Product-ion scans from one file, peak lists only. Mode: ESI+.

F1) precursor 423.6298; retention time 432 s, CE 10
288.0715, 100
247.1079, 43
265.1184, 31
406.1128, 25
287.0878, 12
289.0752, 10
248.0925, 8
364.0125, 6
130.0498, 6
405.1285, 6
290.9918, 5
407.1174, 4
382.0211, 4
141.0177, 3
232.9879, 3
399.4296, 3
408.8411, 3
380.9861, 3
80.1040, 2

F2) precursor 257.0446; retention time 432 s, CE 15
215.0227, 100
257.0446, 21
197.0122, 21
233.0332, 15
171.9929, 8
190.0033, 8
171.0329, 7
239.1495, 7
240.1526, 6
189.0433, 4
84.0447, 4
233.9935, 3
133.0858, 3
89.0597, 3
213.0548, 3
231.0650, 2
178.2279, 2
215.0593, 2
238.0392, 2
194.0795, 1
229.0380, 1
214.9638, 1

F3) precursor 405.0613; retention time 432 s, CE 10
405.0612, 100
361.0703, 3
335.0918, 2
240.0186, 1
317.0819, 1
90.0331, 1
229.1070, 1
349.2949, 1
71.0856, 1
179.8659, 1
309.2808, 1
181.8476, 1

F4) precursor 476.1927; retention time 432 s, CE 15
476.1925, 100
300.1602, 2
361.1981, 1

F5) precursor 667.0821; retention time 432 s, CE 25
353.0179, 100
292.9970, 67
371.0284, 45
237.0070, 42
265.0023, 29
311.0077, 23
335.0073, 22
357.0284, 22
279.0175, 21
473.0383, 18
399.0390, 17
255.0172, 15
194.9967, 13
395.0287, 13
213.0070, 12
413.0151, 12
283.0120, 9
315.0172, 9
427.0183, 7
455.0286, 7
339.0179, 6
232.9966, 6

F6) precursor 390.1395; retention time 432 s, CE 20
214.1072, 100
390.1395, 24
315.0176, 9
282.0285, 8
215.1108, 8
300.0390, 6
182.9962, 3
151.0387, 2
201.0070, 2
196.0967, 2
346.0596, 1
264.0177, 1
256.0492, 1
316.0207, 1
149.0233, 1

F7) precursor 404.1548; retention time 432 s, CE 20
193.0862, 100
240.0178, 16
258.0287, 9
133.0649, 9
175.0757, 4
364.0123, 3
232.9288, 3
189.0432, 3
222.0082, 3
358.0827, 2
382.0246, 2
211.0970, 2
272.3114, 2
83.9169, 2
288.0753, 2
134.0606, 2
362.9047, 2
277.2012, 2
225.0874, 2
181.9779, 2
185.2007, 2
252.0445, 2

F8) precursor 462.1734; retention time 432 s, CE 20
462.1738, 100
261.1310, 12
420.1523, 7
402.0693, 5
295.2678, 2
318.6821, 2
290.3398, 2
238.9610, 2
399.1113, 2
264.1381, 2
301.0767, 2
209.7645, 2
295.9379, 2
396.1249, 2
100.0943, 2
106.9261, 2
322.1957, 1
175.9703, 1
97.0999, 1
108.9831, 1

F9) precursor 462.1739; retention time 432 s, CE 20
462.1736, 100
420.1522, 7
261.1307, 5
402.0703, 3
439.8450, 2
421.0995, 2
287.1005, 2
238.2253, 2
139.8398, 2
63.0945, 2
393.2911, 2
317.2917, 2
86.8631, 2
372.9479, 2
85.1013, 2
457.5061, 2
444.0581, 2
443.1420, 2
277.8318, 2
370.3587, 1
349.0416, 1
244.3031, 1

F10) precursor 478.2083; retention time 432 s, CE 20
303.1792, 100
302.1757, 36
285.1241, 5
356.0580, 4
355.0598, 3
419.0558, 3
105.0336, 3
303.1372, 3
399.0872, 2
353.0442, 2
303.0878, 2
96.9069, 2
183.9954, 1
260.8443, 1
261.7397, 1
210.0048, 1
240.7472, 1
182.0439, 1
160.1644, 1

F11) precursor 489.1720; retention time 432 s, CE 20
61.0399, 100
235.0969, 66
277.0964, 9
195.0659, 6
313.0856, 5
471.1085, 5
208.0433, 4
253.1074, 4
418.9969, 4
288.0721, 3
151.8093, 3
226.0769, 3
278.1677, 3
188.8368, 3
313.1404, 3
385.1275, 3
442.2841, 3
475.6749, 3
86.0836, 2
87.1107, 2

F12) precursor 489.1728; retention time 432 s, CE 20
61.0398, 100
235.0967, 77
313.0860, 10
313.1393, 9
195.0649, 6
208.0423, 5
429.0956, 4
288.7921, 4
295.0742, 4
222.1325, 4
180.1016, 4
468.5397, 3
222.2361, 3
306.9836, 3
207.2524, 3
387.7623, 3
399.7998, 3
213.8020, 3
394.1808, 3
424.9895, 3
481.7144, 3
56.9072, 3

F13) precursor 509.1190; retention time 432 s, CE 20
88.0217, 100
464.0616, 36
295.0057, 34
509.1183, 28
382.0196, 25
196.0718, 8
338.0482, 7
105.0335, 3
497.3639, 2
95.0493, 2
281.0004, 2
56.0398, 2
366.9700, 2
232.8033, 2
418.2276, 2
380.2757, 2
59.0024, 2
429.5276, 2
102.0160, 2
449.1751, 2
427.4416, 2
178.1383, 2

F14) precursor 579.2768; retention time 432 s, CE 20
407.2287, 100
310.1765, 64
367.1606, 33
579.2769, 16
349.1512, 12
464.2139, 12
178.2245, 8
421.0997, 8
270.1086, 7
252.0977, 6
213.1232, 5
70.0651, 5
321.1553, 5
446.2028, 4
114.0658, 4
561.2697, 3
383.4721, 3
224.1029, 3
465.9811, 3
355.0710, 3
257.8312, 3
62.0206, 3

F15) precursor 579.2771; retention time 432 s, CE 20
407.2291, 100
310.1765, 68
367.1617, 31
349.1514, 16
579.2805, 14
464.2153, 11
213.1237, 10
252.0981, 8
70.0653, 7
561.2656, 5
446.2067, 5
473.9972, 5
452.0822, 4
204.7849, 4
346.1129, 4
164.8963, 4
123.0570, 3
68.0374, 3

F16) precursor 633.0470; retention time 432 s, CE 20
633.0476, 100
454.0923, 56
472.0000, 38
293.0450, 14
543.5186, 9
490.0094, 8
397.0713, 8
202.0476, 6
275.0345, 6
589.0591, 6
544.0189, 5
453.9939, 5
543.0182, 5
471.0001, 3
521.0231, 3
454.0555, 2
463.4943, 2
224.0286, 2
453.4897, 2
553.0253, 2
339.2075, 2
462.4962, 2

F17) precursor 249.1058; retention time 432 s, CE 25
129.0538, 100
61.0400, 80
171.0639, 27
111.0436, 14
135.0431, 11
189.0745, 10
195.0639, 9
153.0536, 5
177.0534, 3
167.0690, 2
107.0488, 2
149.0585, 1
130.0489, 1
83.0491, 1
69.0336, 1

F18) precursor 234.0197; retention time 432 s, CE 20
211.0040, 100
164.9985, 46
104.9622, 14
183.0085, 12
234.0232, 11
229.0146, 11
155.9983, 10
153.9826, 6
118.0654, 4
176.9978, 3
211.0475, 3
138.0633, 3
122.9728, 3
225.0198, 3
192.9928, 2
180.9924, 2
210.0442, 2
171.9932, 2
195.0084, 2
193.0371, 2
154.9904, 2
182.0114, 2

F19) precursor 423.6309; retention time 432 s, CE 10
247.1082, 100
288.0720, 91
378.0508, 63
396.0609, 45
414.0701, 39
265.1190, 33
406.1150, 32
318.0297, 17
336.0401, 16
287.0893, 11
405.0888, 11
308.0067, 10
290.9909, 10
364.0140, 10
183.8721, 10
405.1294, 10
385.0208, 10
283.3437, 9
405.1826, 9
276.0331, 9
310.7825, 9
250.1806, 9

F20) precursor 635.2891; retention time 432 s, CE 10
635.2878, 100
178.2251, 22
366.9813, 8
160.9924, 7
80.9940, 6
451.4012, 6
484.4778, 6
168.8169, 6
182.9014, 6
91.1050, 6
584.9813, 6
425.4966, 5
202.2141, 4

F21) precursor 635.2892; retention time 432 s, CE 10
635.2877, 100
503.2806, 3
382.2536, 3
305.9136, 3
526.6893, 3
136.8666, 3
302.9368, 3
276.3455, 3
443.4105, 3
89.0622, 2
244.9402, 2
540.9760, 2
64.0392, 2
235.0957, 2
160.1674, 2
107.0847, 1

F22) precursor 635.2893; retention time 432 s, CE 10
635.2888, 100
178.2276, 7
450.1743, 5
133.0265, 5
321.1424, 4
114.0654, 4
324.7648, 4
141.9713, 4
348.0692, 4
61.9494, 3
293.3087, 3
99.0441, 2

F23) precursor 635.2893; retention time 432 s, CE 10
635.2887, 100
413.8456, 5
394.9810, 4
368.3146, 4
91.0127, 4
74.9298, 4
335.2605, 4
233.9069, 4
323.6775, 3
206.0428, 3
141.8495, 3
116.1068, 2
222.1546, 2
265.8453, 2
58.0901, 2
78.9459, 2

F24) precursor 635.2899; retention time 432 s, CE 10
635.2886, 100
388.0437, 5
238.9543, 5
186.9469, 5
330.3619, 5
181.9268, 5
223.9041, 5
483.6960, 4
544.5752, 4
422.7834, 4
304.9294, 3

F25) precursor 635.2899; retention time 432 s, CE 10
635.2891, 100
529.1150, 5
209.8745, 5
493.2711, 5
621.5760, 4
284.1210, 4
401.2550, 4
366.0565, 4
614.2828, 4
227.1150, 4
224.9730, 3
321.2859, 3
68.9459, 3
87.9159, 2
60.9250, 2
118.9483, 2

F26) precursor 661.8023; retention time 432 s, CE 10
661.8033, 100
178.2259, 18
485.9684, 6
582.8671, 6
299.1785, 6
283.7567, 6
586.3713, 6
250.1808, 6
291.2905, 6
314.8300, 6
106.8978, 6
169.0922, 5

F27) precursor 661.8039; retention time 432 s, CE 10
661.8035, 100
426.2137, 9
486.0736, 8
624.9808, 4
100.0097, 4
489.3116, 4
229.1922, 4
577.2705, 4
319.8877, 4
101.9089, 3
467.8315, 3
196.1354, 3
61.0907, 2
155.9385, 2
148.0759, 2

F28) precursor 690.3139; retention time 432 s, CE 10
690.3150, 100
376.0826, 16
557.3012, 8
227.0536, 7
637.6213, 7
123.9352, 7
444.6546, 7
492.7449, 7
292.8425, 6
586.1805, 6
463.2934, 6
532.5438, 6
633.6963, 6
71.9238, 6
180.0255, 6
287.0672, 6
91.0461, 6
115.8808, 5
315.7645, 4
163.0577, 4

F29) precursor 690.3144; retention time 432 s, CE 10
690.3138, 100
178.2281, 12
114.9559, 6
131.1044, 5
560.5241, 5
170.0987, 5
544.3345, 5
121.0471, 5
102.0400, 5
501.0356, 5
84.8904, 5

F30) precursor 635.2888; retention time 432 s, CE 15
635.2881, 100
383.1921, 18
286.1393, 11
116.0703, 7
450.1725, 6
301.0276, 6
440.2122, 5
459.0476, 5
413.6851, 4
439.5171, 4
541.2584, 3
195.9486, 3
242.9551, 3
255.9134, 3
152.0634, 2
160.9857, 2
71.1009, 2
81.8955, 2
82.0771, 2
61.9817, 2

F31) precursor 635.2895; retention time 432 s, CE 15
635.2874, 100
383.1930, 14
286.1394, 9
190.0501, 8
85.0214, 5
102.0289, 5
351.2180, 4
174.0493, 4
242.9736, 4
250.9746, 4
174.0025, 4
569.0359, 4
132.8705, 4
85.0630, 4
253.0061, 4
363.2046, 3
50.0766, 3
123.9870, 2
56.0171, 2
86.0683, 2

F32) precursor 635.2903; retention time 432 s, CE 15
635.2877, 100
383.1934, 15
286.1405, 10
492.7236, 7
440.2159, 7
459.0511, 6
301.0300, 5
223.9489, 5
619.1356, 5
352.7346, 5
265.0970, 4
541.2624, 4
109.9746, 4
116.0709, 4
257.3070, 4
283.3450, 4
102.0758, 4
515.6835, 4
336.1140, 4
214.2631, 4
127.8474, 4
222.2123, 4

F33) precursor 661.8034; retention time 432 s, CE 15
661.8029, 100
486.0719, 21
353.0188, 13
187.1080, 10
371.0290, 7
357.1768, 7
426.0500, 7
454.2314, 6
529.0496, 5
395.0284, 5
391.0193, 5
624.3008, 5
469.0297, 4
352.0494, 4
381.1765, 3
348.0403, 3
292.9962, 3
290.0156, 3
110.9874, 3
255.9477, 3
322.2531, 2
463.7219, 2

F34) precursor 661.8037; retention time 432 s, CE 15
661.8030, 100
187.1078, 12
454.2290, 6
357.1779, 5
310.2084, 3
354.9119, 3
496.7627, 3
148.0350, 3
288.7983, 3
463.2627, 3
182.9260, 3
578.8942, 3
79.0687, 3
656.3121, 3
124.0738, 3
296.9212, 3
173.8182, 3
51.9169, 3
123.8683, 2
59.0103, 2

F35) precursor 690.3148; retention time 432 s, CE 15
690.3147, 100
244.1297, 9
414.1995, 8
317.9409, 6
215.8679, 6
260.8285, 5
335.8141, 5
597.2178, 5
359.0547, 5
620.2684, 5
508.0299, 5
680.6035, 5
310.3673, 5
489.6934, 5
77.9887, 5
412.1459, 5
302.7921, 5
406.0915, 4
160.0135, 4
292.7306, 4
406.6758, 4
55.9758, 3

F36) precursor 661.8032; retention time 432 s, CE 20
661.8028, 100
187.1081, 86
357.1776, 51
454.2307, 50
353.0186, 47
624.3005, 22
292.9978, 22
371.0295, 19
395.0293, 19
483.7192, 18
486.0723, 16
185.0919, 13
426.0502, 10
70.0652, 10
568.7543, 10
540.2407, 9
455.2350, 8
352.0505, 7
357.1402, 6
625.3050, 6
348.0398, 6
540.7458, 6

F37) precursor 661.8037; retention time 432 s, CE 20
187.1082, 100
661.8031, 95
357.1774, 48
454.2302, 47
483.7174, 40
624.2996, 23
540.2433, 14
70.0652, 12
185.0932, 9
652.8005, 8
645.7169, 7
199.9848, 7
381.1081, 7
626.2836, 7
325.9911, 7
528.5999, 7
383.9915, 7
540.4069, 7
190.0507, 7
281.1125, 6
134.0212, 6
301.8952, 6

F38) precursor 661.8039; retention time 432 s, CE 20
661.8030, 100
187.1081, 72
357.1778, 43
454.2301, 40
353.0185, 25
395.0298, 15
292.9979, 13
371.0300, 13
486.0726, 12
178.2274, 12
624.2994, 11
70.0653, 11
483.7191, 10
455.2332, 10
185.0923, 10
352.0509, 9
540.2433, 8
568.7512, 6
652.7979, 6
426.0509, 6
348.0406, 6
481.9681, 6

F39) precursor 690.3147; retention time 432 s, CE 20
376.0816, 100
244.1294, 42
690.3142, 38
394.0922, 25
414.1996, 21
511.2516, 20
178.2240, 9
652.8021, 8
185.0921, 8
481.0081, 7
583.3743, 7
481.0487, 7
376.0052, 7
667.8954, 6
176.9579, 6
443.0021, 6
500.3366, 6
239.2340, 5
147.8991, 5
87.0527, 5
403.0125, 4
52.0756, 4

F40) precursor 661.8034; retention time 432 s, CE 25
187.1081, 100
454.2303, 53
357.1774, 49
70.0654, 27
483.7183, 22
661.8034, 14
484.2206, 12
448.2007, 12
624.3026, 10
540.2429, 10
185.0922, 9
455.2338, 9
188.1117, 7
171.0765, 5
568.7523, 5
268.1308, 5
438.2015, 5
626.2867, 4
435.1928, 4
625.3044, 4
86.0600, 4
569.2524, 4

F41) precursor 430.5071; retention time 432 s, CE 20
406.8281, 100
407.1621, 56
430.5077, 19
407.4955, 15
254.1020, 8
384.1662, 7
255.0865, 7
86.0600, 7
185.0919, 5
360.0281, 5
157.0968, 5
400.8250, 5
208.9529, 5
296.1077, 4
406.8594, 4
265.0322, 4
370.9900, 3
237.0748, 3
94.0407, 3
114.0659, 3
179.7807, 3
415.0366, 3

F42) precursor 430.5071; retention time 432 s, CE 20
406.8281, 100
407.1624, 45
430.5082, 19
157.0967, 10
407.4966, 10
178.2249, 9
254.1022, 8
384.1671, 7
86.0599, 7
360.0295, 6
296.1072, 6
400.8244, 5
255.0856, 5
185.0921, 5
254.1745, 4
320.9202, 4
361.0275, 4
237.0762, 3
387.9498, 3
350.0530, 3
84.9034, 3
237.0051, 3

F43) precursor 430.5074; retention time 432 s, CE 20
406.8282, 100
407.1624, 48
430.5074, 28
407.4968, 18
255.0863, 14
384.1666, 9
157.0968, 9
237.0754, 8
265.0323, 8
264.0289, 8
185.0916, 7
254.1022, 6
86.0600, 6
251.0421, 5
114.0659, 5
320.9182, 4
407.9185, 4
413.1085, 4
360.0308, 4
388.9465, 3
361.0304, 3
127.0390, 3

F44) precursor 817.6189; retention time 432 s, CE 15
817.6184, 100
127.0864, 7
653.1910, 5
538.0399, 5
269.0357, 4
638.5768, 4
261.3099, 4
238.7465, 4
287.2238, 4
745.5674, 4
680.2481, 4
393.1487, 4
434.7220, 4
511.2902, 4

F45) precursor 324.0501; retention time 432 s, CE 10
324.0500, 100
282.0283, 40
300.0388, 27
264.0177, 7
305.0444, 5
151.0387, 5
282.0063, 5
283.0313, 5
301.0423, 4
280.0602, 4
298.0706, 3
303.0387, 3
306.0479, 2
277.9949, 2
307.0410, 2
283.0097, 2
162.0218, 1
147.0630, 1
279.0462, 1
146.0596, 1
306.1451, 1
265.1047, 1

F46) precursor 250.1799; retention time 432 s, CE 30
58.0651, 100
250.1796, 1

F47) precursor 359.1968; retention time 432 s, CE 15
359.1964, 100
341.1853, 1

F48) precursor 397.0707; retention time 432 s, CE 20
236.0231, 100
397.0708, 73
327.1017, 50
254.0337, 45
353.0809, 16
218.0125, 14
210.0439, 10
192.0333, 9
309.0911, 7
340.0493, 5
358.0599, 3
379.0603, 2
345.1124, 2
371.0916, 2
250.0387, 1
105.0337, 1
259.0391, 1

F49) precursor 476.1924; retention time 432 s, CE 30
300.1599, 100
476.1922, 67
361.1999, 1
318.0869, 1

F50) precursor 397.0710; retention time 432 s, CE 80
56.9650, 100
162.0229, 12
192.0335, 9
181.0175, 6
163.0069, 6
180.0335, 6
165.0226, 4
210.0441, 4
174.0229, 2
74.9756, 2
95.0494, 1
105.0337, 1
178.0178, 1

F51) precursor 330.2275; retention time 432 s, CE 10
330.2275, 100
155.0675, 1

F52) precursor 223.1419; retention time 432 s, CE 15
223.1419, 100
166.0866, 1

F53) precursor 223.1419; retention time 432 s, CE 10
223.1419, 100
166.0865, 1

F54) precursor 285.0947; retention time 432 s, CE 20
285.0946, 100
241.0763, 2
221.0787, 2
283.0703, 2
105.0337, 1
239.0807, 1
106.0369, 1
211.0578, 1

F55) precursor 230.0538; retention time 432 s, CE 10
230.0539, 100
202.0101, 1

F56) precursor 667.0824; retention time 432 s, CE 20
353.0181, 100
371.0288, 69
292.9971, 55
473.0394, 38
395.0289, 29
311.0075, 24
427.0182, 22
335.0076, 18
533.0605, 16
265.0019, 15
237.0071, 15
413.0158, 13
491.0492, 11
399.0390, 11
515.0496, 10
279.0175, 10
357.0284, 10
255.0175, 8
455.0292, 8
409.0081, 8
283.0126, 6
431.0288, 4

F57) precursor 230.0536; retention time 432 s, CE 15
230.0536, 100
202.0101, 1
212.0921, 1

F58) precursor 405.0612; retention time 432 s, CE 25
240.0182, 100
335.0919, 57
196.0284, 57
258.0289, 53
214.0389, 35
405.0608, 31
317.0813, 17
222.0076, 14
361.0714, 10
229.0968, 9
348.0394, 5
278.0702, 3
387.0503, 3
291.0207, 3
260.0598, 2
359.0548, 1

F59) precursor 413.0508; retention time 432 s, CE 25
237.0073, 100
279.0296, 84
233.0083, 50
265.0022, 44
255.0175, 39
255.9777, 39
213.0073, 37
194.9968, 33
292.9969, 32
237.0190, 31
187.0027, 27
297.0404, 22
255.0302, 22
214.9976, 17
283.0128, 15
237.0750, 15
311.0078, 14
205.0133, 13
190.9978, 13
218.9969, 9
371.9897, 9
353.0182, 9

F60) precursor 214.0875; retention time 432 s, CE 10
214.0874, 100
150.0892, 11
191.0010, 3
196.1335, 1
196.0970, 1
177.9897, 1
172.9906, 1
171.9445, 1
170.0013, 1

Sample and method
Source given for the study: Homo sapiens
Dataset: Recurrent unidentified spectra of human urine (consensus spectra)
